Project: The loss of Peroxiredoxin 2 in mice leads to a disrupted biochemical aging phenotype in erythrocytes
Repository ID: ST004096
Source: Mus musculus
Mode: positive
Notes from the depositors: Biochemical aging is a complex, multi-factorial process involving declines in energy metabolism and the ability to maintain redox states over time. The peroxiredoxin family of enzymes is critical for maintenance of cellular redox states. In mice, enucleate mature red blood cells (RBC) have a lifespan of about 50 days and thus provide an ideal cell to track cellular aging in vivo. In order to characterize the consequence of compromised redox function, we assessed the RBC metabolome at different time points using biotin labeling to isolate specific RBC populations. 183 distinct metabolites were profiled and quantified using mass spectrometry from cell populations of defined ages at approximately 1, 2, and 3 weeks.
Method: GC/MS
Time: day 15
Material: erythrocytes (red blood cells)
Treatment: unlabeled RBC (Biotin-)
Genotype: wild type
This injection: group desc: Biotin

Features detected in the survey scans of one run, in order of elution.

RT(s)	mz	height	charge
602	87.1	6.8e4	-
602	168.9	6.2e4	-
603	91.2	9.8e4	-
603	595.2	7.4e4	1
603	280.6	6.5e4	-
604	206.2	1.1e5	-
604	265.2	1.3e5	-
605	218.3	6.1e4	-
605	145.6	6.3e4	-
607	229.1	1.4e5	-
607	361.3	6.3e4	-
607	257.3	2.1e5	-
607	273.1	1.5e5	1
607	76.8	9.1e4	-
607	86.1	7.2e4	-
607	131.2	6.5e4	-
607	241.2	6.2e4	-
607	72.2	1.7e5	-
607	74.1	1.4e5	-
607	258.2	7.2e4	-
607	200.3	6.6e4	-
608	214.3	9.4e4	-
608	146.2	8.1e4	-
608	175.2	7.7e4	-
608	216.3	6.7e4	-
608	215.3	6.4e4	-
608	128.2	6.8e4	-
610	157.8	7.1e4	-
610	95.9	6.4e4	-
610	157.1	2.7e5	-
610	142.1	1.6e5	-
610	256.2	1.4e5	-
611	191.2	9.9e4	-
612	206.3	1.1e5	-
612	132.6	6.1e4	-
614	76.6	6.5e4	-
614	66.0	6.1e4	-
615	146.6	1.5e5	-
615	132.7	6.8e4	-
615	206.6	2.2e5	-
616	75.3	9.3e4	-
618	221.2	6.9e4	-
619	209.1	9.3e4	-
619	191.0	8.3e4	-
620	146.0	6.7e4	-
620	75.0	2.2e5	-
620	117.1	1.3e5	-
620	206.2	9.2e4	-
620	285.3	1.5e5	-
620	72.2	8.1e4	-
620	74.1	7.0e4	-
620	95.4	6.6e4	-
620	191.3	6.0e4	-
621	74.4	8.6e4	-
621	281.1	1.2e5	-
621	193.1	6.0e4	-
622	103.2	6.1e4	-
623	96.1	6.1e4	-
623	299.1	7.0e4	-
623	148.1	6.9e4	-
623	72.2	8.2e4	-
623	69.1	6.4e4	-
624	76.7	7.1e4	-
624	206.3	1.3e5	-
625	405.1	1.2e5	-
625	77.1	9.2e4	-
625	406.2	8.8e4	-
625	149.1	6.7e4	-
625	326.5	1.1e5	-
625	327.1	1.7e5	-
625	156.1	7.4e4	-
625	193.1	6.8e4	-
625	66.2	6.3e4	-
626	191.2	9.1e4	-
627	148.2	7.6e4	-
627	149.0	1.7e5	-
627	146.3	6.8e4	-
627	264.3	8.9e4	-
628	299.1	6.1e4	-
629	148.2	7.2e4	-
629	149.3	6.3e4	-
630	206.3	7.2e4	-
630	208.8	7.7e4	-
631	519.3	8.8e4	-
631	188.2	2.3e5	-
631	428.2	1.4e5	1
631	174.1	1.1e5	-
631	518.6	9.3e4	-
631	189.1	8.5e4	-
631	72.2	1.3e5	-
631	132.9	8.6e4	-
631	146.1	6.4e4	-
631	193.1	6.3e4	-
632	281.3	8.3e4	-
632	68.9	6.1e4	-
633	96.0	8.2e4	-
634	69.2	6.0e4	-
634	192.3	6.2e4	-
635	206.5	9.6e4	-
635	72.6	1.1e5	-
636	89.3	7.0e4	-
636	90.2	2.3e5	-
636	104.3	1.7e5	-
636	103.6	1.3e5	-
636	78.1	1.1e5	-
636	79.2	1.1e5	-
636	117.2	7.0e4	-
637	245.7	2.6e5	-
637	105.1	2.1e5	-
637	55.1	1.8e5	-
637	65.1	1.6e5	-
637	71.2	1.3e5	-
637	77.1	1.2e5	-
637	56.1	1.0e5	-
637	134.1	9.9e4	1
637	120.1	8.0e4	-
637	85.0	7.6e4	-
637	69.0	7.4e4	-
637	106.1	6.9e4	-
637	76.1	6.6e4	-
637	119.2	1.1e5	-
637	103.2	9.0e4	-
638	96.1	8.9e4	-
638	205.6	6.0e4	-
640	281.1	1.4e5	-
642	206.2	6.7e4	-
642	193.2	6.8e4	-
643	281.1	1.2e5	-
644	254.1	6.4e4	-
644	70.2	9.5e4	-
644	82.2	7.8e4	-
644	96.2	7.0e4	-
644	216.2	6.4e4	-
644	55.1	6.3e4	-
644	59.1	2.7e5	-
644	146.2	2.7e5	-
644	176.2	2.6e5	-
644	200.2	2.6e5	-
644	228.2	2.5e5	-
644	218.1	2.3e5	-
644	129.1	2.3e5	-
644	130.1	1.8e5	-
644	155.0	1.7e5	-
644	154.2	1.7e5	-
644	316.0	1.6e5	-
644	115.2	1.6e5	-
644	214.2	1.5e5	-
644	202.3	1.4e5	-
644	201.3	1.4e5	-
644	102.1	1.4e5	-
644	148.1	1.3e5	-
644	132.1	1.2e5	-
644	229.2	1.2e5	-
644	114.1	1.1e5	-
644	133.1	1.1e5	-
644	117.1	1.0e5	-
644	77.1	1.0e5	-
644	219.0	1.0e5	-
644	434.3	1.0e5	-
644	83.3	9.7e4	-
644	116.1	9.0e4	-
644	191.3	8.9e4	-
644	112.0	8.7e4	-
644	57.2	8.7e4	-
644	139.9	8.2e4	-
644	71.0	7.9e4	-
644	101.1	7.7e4	-
644	95.3	7.1e4	-
644	215.2	6.7e4	-
644	87.1	6.3e4	-
645	86.1	2.3e5	-
645	172.9	2.3e5	-
645	88.1	1.4e5	-
645	127.3	1.2e5	-
645	191.1	9.8e4	-
645	160.1	9.4e4	-
645	149.2	9.3e4	-
645	58.1	9.1e4	-
645	186.3	6.5e4	-
645	145.3	6.3e4	-
646	206.4	9.6e4	-
646	281.2	9.1e4	-
647	280.9	7.1e4	-
647	131.2	6.3e4	-
647	299.2	6.7e4	1
647	209.1	8.9e4	-
647	199.2	6.5e4	-
648	117.1	1.0e5	-
648	129.0	8.4e4	-
648	96.0	8.0e4	-
648	243.3	7.2e4	-
648	55.2	6.1e4	-
648	55.0	1.2e5	-
648	152.1	8.1e4	-
650	96.0	7.3e4	-
650	205.7	6.5e4	-
650	218.1	1.1e5	-
651	209.2	1.0e5	1
651	74.0	7.2e4	-
652	299.2	6.4e4	-
